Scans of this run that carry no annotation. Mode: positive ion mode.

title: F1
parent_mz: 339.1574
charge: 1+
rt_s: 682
mz_array: [142.9386, 339.1576, 95.0856, 81.0699, 109.1008, 123.1169, 83.0855, 97.1009, 121.1011, 111.1164]
intensity_array: [100, 94, 5, 3, 2, 2, 2, 1, 1, 1]

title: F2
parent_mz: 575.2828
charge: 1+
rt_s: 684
mz_array: [575.2838, 371.1628, 372.1662, 439.1505, 455.3347, 440.1536, 456.3376, 495.3254, 142.9384, 90.9764, 239.0863, 496.3342, 265.1019]
intensity_array: [100, 68, 23, 16, 11, 6, 4, 2, 2, 2, 1, 1, 1]

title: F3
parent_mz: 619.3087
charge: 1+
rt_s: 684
mz_array: [619.3102, 499.3608, 500.3639, 154.1228, 171.1494, 307.2371, 239.0866, 142.9389, 539.3512, 265.1038, 195.0606, 540.3585, 283.1132]
intensity_array: [100, 13, 5, 3, 2, 2, 1, 1, 1, 1, 1, 1, 1]

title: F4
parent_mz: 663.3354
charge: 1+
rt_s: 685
mz_array: [663.3369, 543.3868, 544.3902, 87.0441, 239.0863, 495.2669, 439.2036, 142.9384, 499.3597, 265.1025, 195.0609]
intensity_array: [100, 13, 6, 1, 1, 1, 1, 1, 1, 1, 1]

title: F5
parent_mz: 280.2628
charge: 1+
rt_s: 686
mz_array: [95.0856, 81.0701, 109.1013, 245.2266, 263.2370, 83.0857, 97.1013, 280.2635, 123.1169, 133.1013, 121.1013, 147.1171, 161.1328, 135.1168]
intensity_array: [100, 84, 69, 66, 62, 53, 44, 41, 40, 33, 33, 26, 25, 24]

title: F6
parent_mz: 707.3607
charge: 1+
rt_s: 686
mz_array: [707.3624, 587.4136, 588.4162, 371.1640, 239.0866]
intensity_array: [100, 14, 6, 1, 1]

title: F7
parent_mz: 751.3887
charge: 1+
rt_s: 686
mz_array: [751.3889, 631.4391, 87.0443, 632.4468, 371.1636, 226.9515, 243.9422, 107.9666, 587.4091, 90.9768, 158.9634, 543.9439, 455.7721, 269.2177]
intensity_array: [100, 13, 4, 4, 2, 2, 1, 1, 1, 1, 1, 1, 1, 1]

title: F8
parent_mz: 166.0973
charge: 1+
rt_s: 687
mz_array: [124.0869, 166.0974, 125.0821, 125.0709, 125.0904, 84.0445, 148.0870, 83.0605, 149.0706, 149.0821]
intensity_array: [100, 36, 10, 9, 7, 6, 2, 2, 1, 1]

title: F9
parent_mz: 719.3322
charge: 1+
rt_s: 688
mz_array: [371.1628, 226.9515, 719.3389, 372.1654, 158.9640, 90.9770, 243.9419, 107.9667, 87.0441, 175.9546, 311.9288, 379.9151, 466.5434, 142.1583]
intensity_array: [100, 34, 31, 23, 20, 15, 9, 8, 4, 2, 2, 2, 2, 2]

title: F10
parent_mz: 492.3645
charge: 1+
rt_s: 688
mz_array: [492.3660, 210.1100, 188.1279, 357.1479, 211.1127, 125.0573]
intensity_array: [100, 11, 5, 3, 1, 1]

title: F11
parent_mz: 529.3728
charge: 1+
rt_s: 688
mz_array: [529.3673, 90.9767, 226.9518, 158.9641, 371.1616, 468.2924, 91.9270, 273.1298, 107.9662, 122.9949]
intensity_array: [100, 40, 32, 31, 2, 2, 2, 2, 1, 1]

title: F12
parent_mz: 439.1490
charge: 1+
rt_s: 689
mz_array: [371.1628, 372.1656, 87.0441, 399.2031, 423.3831, 404.3497, 357.1472, 90.9766, 82.9450, 107.9668]
intensity_array: [100, 29, 13, 6, 4, 3, 3, 2, 2, 2]

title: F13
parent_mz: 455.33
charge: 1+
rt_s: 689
mz_array: [371.1625, 455.3341, 415.1898, 184.8887, 252.8769, 373.1634, 116.0528, 172.1146, 107.9666, 414.1967, 80.9480, 90.9767, 95.0854, 123.1165]
intensity_array: [100, 69, 31, 27, 15, 15, 13, 13, 6, 5, 5, 4, 4, 4]

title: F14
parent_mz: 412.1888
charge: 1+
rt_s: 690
mz_array: [371.1628, 372.1660, 172.1154, 116.0529, 173.1190, 118.0487, 174.1110, 142.9386, 117.0565, 377.3419, 107.9665, 206.0820, 90.9758, 378.3451]
intensity_array: [100, 30, 11, 10, 7, 6, 5, 3, 3, 3, 3, 2, 2, 2]

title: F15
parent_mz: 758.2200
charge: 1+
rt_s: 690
mz_array: [299.0611, 167.0553, 91.0574, 359.0287, 239.0945, 300.0617, 225.0433, 415.0367, 344.9758, 355.0710, 149.0446, 360.0291, 429.0889, 281.0508]
intensity_array: [100, 45, 41, 40, 26, 24, 22, 14, 14, 14, 14, 11, 11, 10]

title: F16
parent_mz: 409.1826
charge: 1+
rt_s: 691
mz_array: [172.1155, 116.0529, 204.0876, 173.1190, 117.0566, 89.0420, 205.0905, 128.1434, 130.0685]
intensity_array: [100, 78, 23, 11, 5, 4, 3, 3, 1]

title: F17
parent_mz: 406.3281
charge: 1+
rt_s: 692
mz_array: [406.3293, 360.3240, 361.3270, 135.0027, 184.8896]
intensity_array: [100, 92, 31, 4, 1]

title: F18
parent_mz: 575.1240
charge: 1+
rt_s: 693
mz_array: [371.1629, 372.1662, 439.1504, 440.1536, 90.9766, 507.1354]
intensity_array: [100, 27, 23, 6, 3, 2]

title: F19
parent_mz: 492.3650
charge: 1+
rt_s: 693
mz_array: [492.3669, 210.1852, 211.1886, 227.2120, 228.2164, 210.1107, 357.1485, 212.1924, 87.0443, 474.3560, 475.4367, 95.0857, 83.0856, 109.1015]
intensity_array: [100, 38, 29, 6, 5, 5, 4, 4, 4, 3, 3, 2, 1, 1]

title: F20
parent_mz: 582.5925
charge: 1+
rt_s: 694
mz_array: [282.2778, 281.2946, 299.3048, 226.9517, 537.5352, 283.2823, 158.9641, 90.9767, 538.5385, 107.9668, 243.9417, 300.3085, 371.1618, 175.9544]
intensity_array: [100, 36, 26, 23, 21, 19, 15, 13, 12, 8, 8, 6, 3, 2]

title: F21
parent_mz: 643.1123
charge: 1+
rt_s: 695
mz_array: [371.1629, 439.1499, 372.1660, 87.0442, 90.9766, 440.1542, 158.9640, 226.9512, 89.0598, 507.1341, 117.0911]
intensity_array: [100, 26, 25, 12, 10, 9, 5, 3, 3, 3, 3]

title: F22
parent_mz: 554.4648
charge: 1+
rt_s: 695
mz_array: [89.0598, 133.0860, 177.1123, 85.1015, 327.2003, 537.4330, 129.9874, 87.0440, 447.3458, 83.0857, 97.1010, 117.0910, 90.9767, 210.1859]
intensity_array: [100, 66, 21, 15, 13, 11, 10, 6, 6, 4, 4, 4, 3, 3]

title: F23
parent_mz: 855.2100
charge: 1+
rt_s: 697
mz_array: [855.2064, 226.9514, 158.9643, 90.9768, 362.9273, 243.9416, 91.0572, 371.1639, 379.9166, 430.9175, 355.0695, 311.9262, 447.9041, 361.0249]
intensity_array: [100, 59, 35, 20, 19, 18, 16, 8, 8, 7, 6, 5, 5, 5]

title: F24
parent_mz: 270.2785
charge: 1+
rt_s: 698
mz_array: [270.2790, 135.0028, 85.1013, 124.0873, 225.1093, 184.8889, 229.1456, 230.1400, 90.9770, 97.1023, 83.9966]
intensity_array: [100, 14, 4, 1, 1, 1, 1, 1, 1, 1, 1]

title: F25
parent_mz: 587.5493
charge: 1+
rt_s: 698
mz_array: [587.5490, 383.1846, 385.1788, 384.1882, 90.9764, 216.9228, 226.9528, 80.9481, 158.9650, 142.9387, 453.1683, 538.2349, 539.2360, 87.0437]
intensity_array: [100, 18, 10, 5, 4, 3, 2, 2, 2, 2, 2, 1, 1, 1]

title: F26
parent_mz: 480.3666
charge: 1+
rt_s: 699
mz_array: [480.3661, 371.1628, 107.9667, 90.9767, 372.1656, 413.2100, 158.9642, 210.1102, 400.3131, 399.1950, 226.9514, 413.3010, 216.9236, 89.0599]
intensity_array: [100, 19, 9, 8, 7, 6, 6, 5, 4, 4, 3, 2, 1, 1]

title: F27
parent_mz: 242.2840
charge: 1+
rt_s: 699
mz_array: [242.2842, 107.9668, 85.1013, 90.9767, 106.9506, 158.9647, 175.0341, 175.9536, 129.1208]
intensity_array: [100, 40, 16, 12, 4, 1, 1, 1, 1]

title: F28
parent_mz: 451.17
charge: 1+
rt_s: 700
mz_array: [383.1842, 384.1873, 142.9387, 162.9978, 89.0597, 80.9481, 90.9764, 155.0702, 343.1304, 239.1470, 230.9847, 434.8838, 276.9971, 210.1824]
intensity_array: [100, 23, 21, 7, 5, 4, 4, 2, 2, 1, 1, 1, 1, 1]

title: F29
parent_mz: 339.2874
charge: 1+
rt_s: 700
mz_array: [339.2837, 109.1012, 135.0031, 83.0857, 81.0700, 184.8884, 95.0853, 111.1170, 204.8805, 136.0062, 80.9479]
intensity_array: [100, 10, 9, 9, 6, 6, 6, 6, 5, 4, 4]

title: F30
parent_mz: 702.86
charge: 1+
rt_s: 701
mz_array: [226.9517, 158.9642, 90.9767, 362.9262, 430.9120, 87.0440, 294.9383, 227.9551, 159.9676, 89.0598]
intensity_array: [100, 50, 36, 20, 6, 5, 5, 3, 1, 1]

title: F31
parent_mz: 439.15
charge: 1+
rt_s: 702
mz_array: [371.1628, 87.0442, 372.1671, 399.2011, 82.9450, 90.9766, 357.1473, 399.3239, 158.9641, 218.9188, 399.2668, 107.9665, 109.1012, 95.0859]
intensity_array: [100, 48, 29, 26, 11, 10, 8, 4, 3, 3, 3, 3, 2, 2]

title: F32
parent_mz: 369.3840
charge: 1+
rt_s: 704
mz_array: [324.3257, 369.3844, 325.3290, 107.9669, 80.9479, 90.9767, 86.0965, 216.9229, 95.0856, 158.9647, 128.0707, 109.1012, 85.1013]
intensity_array: [100, 65, 32, 9, 7, 7, 3, 2, 2, 1, 1, 1, 1]

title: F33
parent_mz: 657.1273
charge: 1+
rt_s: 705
mz_array: [385.1784, 386.1818, 453.1656, 90.9766, 454.1691, 158.9639, 226.9517, 521.1514]
intensity_array: [100, 25, 25, 9, 8, 6, 5, 2]

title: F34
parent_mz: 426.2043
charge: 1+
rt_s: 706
mz_array: [385.1785, 386.1816, 142.9386, 426.2047]
intensity_array: [100, 31, 4, 1]

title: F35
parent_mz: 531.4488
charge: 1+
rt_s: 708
mz_array: [531.4492, 90.9766, 226.9513, 158.9641, 499.4227, 500.4268, 250.1778, 404.3510, 107.9665, 243.9405, 369.3004, 227.9546]
intensity_array: [100, 11, 9, 8, 7, 4, 2, 2, 1, 1, 1, 1]

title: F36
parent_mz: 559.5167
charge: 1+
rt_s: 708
mz_array: [559.5168, 385.1780, 536.3602, 90.9765]
intensity_array: [100, 5, 1, 1]

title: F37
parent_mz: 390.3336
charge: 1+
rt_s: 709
mz_array: [390.3344, 149.0234, 360.3237, 167.0338, 109.0647]
intensity_array: [100, 11, 1, 1, 1]

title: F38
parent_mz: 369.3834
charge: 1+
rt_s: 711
mz_array: [324.3257, 369.3846, 325.3291, 90.9768, 107.9668, 80.9481, 95.0855, 353.3428, 86.0965, 147.0141, 104.0078]
intensity_array: [100, 60, 30, 6, 6, 4, 2, 2, 1, 1, 1]

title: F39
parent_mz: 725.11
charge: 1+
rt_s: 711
mz_array: [385.1785, 386.1815, 453.1656, 521.1540, 685.4363, 454.1700, 87.0442, 226.9519, 90.9768, 158.9639, 522.1583, 216.9231]
intensity_array: [100, 29, 27, 10, 10, 8, 7, 7, 7, 4, 4, 2]

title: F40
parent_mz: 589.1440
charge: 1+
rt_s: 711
mz_array: [385.1784, 386.1815, 453.1661, 454.1704, 90.9768, 226.9519, 521.1549, 158.9640]
intensity_array: [100, 30, 25, 8, 3, 2, 2, 1]

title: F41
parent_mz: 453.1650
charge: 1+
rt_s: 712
mz_array: [385.1784, 413.2659, 386.1816, 301.1402, 371.1630, 189.0157, 90.9767, 171.0061, 372.1654, 80.9489, 426.2047]
intensity_array: [100, 91, 27, 14, 5, 4, 2, 2, 1, 1, 1]

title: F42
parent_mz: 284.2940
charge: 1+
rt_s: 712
mz_array: [107.9668, 284.2948, 90.9768, 80.9481, 243.2876, 175.9537, 240.2321, 158.9640, 216.9227, 88.0753, 85.1010, 243.1376]
intensity_array: [100, 82, 44, 31, 24, 11, 7, 7, 4, 2, 2, 2]

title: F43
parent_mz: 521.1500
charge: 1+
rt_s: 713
mz_array: [385.1784, 386.1818, 301.0587, 299.0609, 453.1657, 167.0554, 300.0616, 87.0440, 90.9767, 91.0573, 346.9727, 454.1692, 149.0452, 302.0595]
intensity_array: [100, 30, 10, 8, 6, 6, 6, 3, 3, 3, 3, 3, 2, 2]

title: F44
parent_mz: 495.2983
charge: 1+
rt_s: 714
mz_array: [495.2980, 386.1814, 413.3235, 415.3298, 387.1758, 413.2094, 89.0594, 385.1798, 414.3267, 427.3158, 91.9277, 90.9766, 133.0854, 427.2138]
intensity_array: [100, 14, 11, 8, 6, 4, 4, 3, 2, 2, 1, 1, 1, 1]

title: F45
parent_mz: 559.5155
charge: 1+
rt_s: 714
mz_array: [559.5172, 385.1787, 101.0710, 439.3377, 142.9388, 440.3421, 479.3320, 90.9769]
intensity_array: [100, 5, 4, 3, 2, 1, 1, 1]

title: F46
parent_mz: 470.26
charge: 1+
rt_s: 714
mz_array: [390.3342, 376.3186, 391.3372, 129.9876, 385.1789, 377.3221, 265.9617, 90.9767, 197.9751, 386.1807, 158.9640, 336.3257, 368.3524, 226.9517]
intensity_array: [100, 50, 30, 27, 18, 14, 12, 10, 7, 5, 4, 4, 2, 1]

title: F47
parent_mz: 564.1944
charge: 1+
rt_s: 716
mz_array: [310.3096, 282.2787, 281.2939, 327.3380, 309.3254, 237.1123, 299.3055, 209.1176, 238.1156, 210.1208, 90.9765, 158.9643, 281.2666, 107.9666]
intensity_array: [100, 89, 27, 21, 21, 21, 19, 18, 15, 11, 5, 4, 4, 3]

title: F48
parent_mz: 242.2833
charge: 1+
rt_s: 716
mz_array: [242.2842, 107.9668, 90.9767, 85.1012, 106.9506, 175.0344, 158.9639, 175.9541, 227.7413, 183.1802]
intensity_array: [100, 40, 14, 12, 5, 1, 1, 1, 1, 1]

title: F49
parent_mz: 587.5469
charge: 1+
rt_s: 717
mz_array: [587.5482, 385.1787, 87.0442, 453.1658, 367.1889, 216.9228, 90.9767, 565.3815, 80.9480, 81.0316, 226.9519, 130.1588, 162.9982, 99.0554]
intensity_array: [100, 23, 14, 5, 4, 3, 3, 2, 1, 1, 1, 1, 1, 1]

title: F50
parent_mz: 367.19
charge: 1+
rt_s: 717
mz_array: [90.9767, 142.9385, 367.1888, 162.9980, 158.9643, 230.9851, 344.9762, 129.9875, 109.1012, 91.9276, 111.1166]
intensity_array: [100, 83, 81, 45, 30, 15, 15, 6, 4, 3, 3]

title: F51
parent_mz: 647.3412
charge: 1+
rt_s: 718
mz_array: [647.3413, 527.3920, 528.3948, 239.0867, 142.9388, 265.1022, 567.3869]
intensity_array: [100, 12, 4, 1, 1, 1, 1]

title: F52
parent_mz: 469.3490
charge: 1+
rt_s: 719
mz_array: [469.3498, 129.9876, 385.1785, 265.9622, 90.9767, 197.9748, 158.9641, 387.1777, 226.9515, 428.2275, 95.0853, 89.0596, 221.0199, 350.1548]
intensity_array: [100, 19, 12, 9, 6, 4, 3, 2, 2, 1, 1, 1, 1, 1]

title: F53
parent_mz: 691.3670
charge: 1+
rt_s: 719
mz_array: [691.3662, 571.4182, 572.4221, 226.9516, 158.9640, 216.9229, 90.9767, 617.6556, 80.9479, 677.7091, 522.7947, 501.9306, 142.1740]
intensity_array: [100, 12, 4, 3, 2, 1, 1, 1, 1, 1, 1, 1, 1]

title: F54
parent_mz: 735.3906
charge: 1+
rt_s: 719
mz_array: [735.3898, 226.9517, 361.2711, 158.9645, 615.4445, 90.9765, 411.2523, 616.4501, 107.9668, 362.2734, 362.9252, 243.9405, 143.8324]
intensity_array: [100, 17, 14, 9, 9, 8, 8, 3, 2, 2, 2, 1, 1]

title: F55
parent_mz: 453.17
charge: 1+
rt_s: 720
mz_array: [385.1785, 386.1820, 371.1628, 413.2091, 413.2678, 372.1662, 90.9766, 80.9480]
intensity_array: [100, 28, 10, 5, 4, 3, 3, 2]

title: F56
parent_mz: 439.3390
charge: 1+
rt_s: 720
mz_array: [439.3396, 87.0442, 371.1634, 372.1662, 399.2048, 357.1468, 399.2651, 90.9768, 405.3748, 107.9669, 129.9875, 81.0698, 146.9276, 97.1322]
intensity_array: [100, 48, 41, 15, 14, 7, 4, 3, 3, 3, 2, 2, 1, 1]

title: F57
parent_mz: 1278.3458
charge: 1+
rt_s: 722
mz_array: [91.0574, 299.0611, 239.0951, 167.0554, 355.0703, 359.0290, 225.0430, 285.0083, 300.0622, 360.0303, 301.0591, 240.0953, 356.0711, 344.9770]
intensity_array: [100, 94, 74, 60, 54, 50, 50, 41, 30, 25, 24, 24, 20, 20]

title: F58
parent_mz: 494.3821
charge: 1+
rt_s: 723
mz_array: [494.3820, 385.1780, 386.1805, 211.1888, 212.1921, 210.1852, 427.2231, 90.9768, 413.2112, 228.2156, 229.2175, 385.2261, 95.0858, 301.7257]
intensity_array: [100, 67, 28, 22, 18, 15, 8, 8, 7, 4, 3, 3, 3, 3]

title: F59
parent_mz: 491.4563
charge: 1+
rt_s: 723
mz_array: [210.1852, 227.2119, 211.1885, 474.4300, 228.2152, 491.4572, 95.0855, 81.0700, 475.4338, 109.1012, 163.1483]
intensity_array: [100, 21, 15, 4, 3, 3, 2, 2, 2, 1, 1]

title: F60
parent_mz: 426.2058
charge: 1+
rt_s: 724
mz_array: [385.1786, 386.1817, 90.9766]
intensity_array: [100, 33, 3]

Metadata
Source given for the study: environmental samples
Mass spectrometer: Q Exactive
Study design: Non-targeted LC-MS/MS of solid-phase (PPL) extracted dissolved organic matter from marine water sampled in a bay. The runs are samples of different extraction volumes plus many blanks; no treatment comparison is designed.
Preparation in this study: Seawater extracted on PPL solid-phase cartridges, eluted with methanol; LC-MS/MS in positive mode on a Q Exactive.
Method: positive mode
Material: seawater dissolved organic matter
Extract: PPL solid-phase extraction
Project: Marine DOM Hawaii K-Bay Survey
Repository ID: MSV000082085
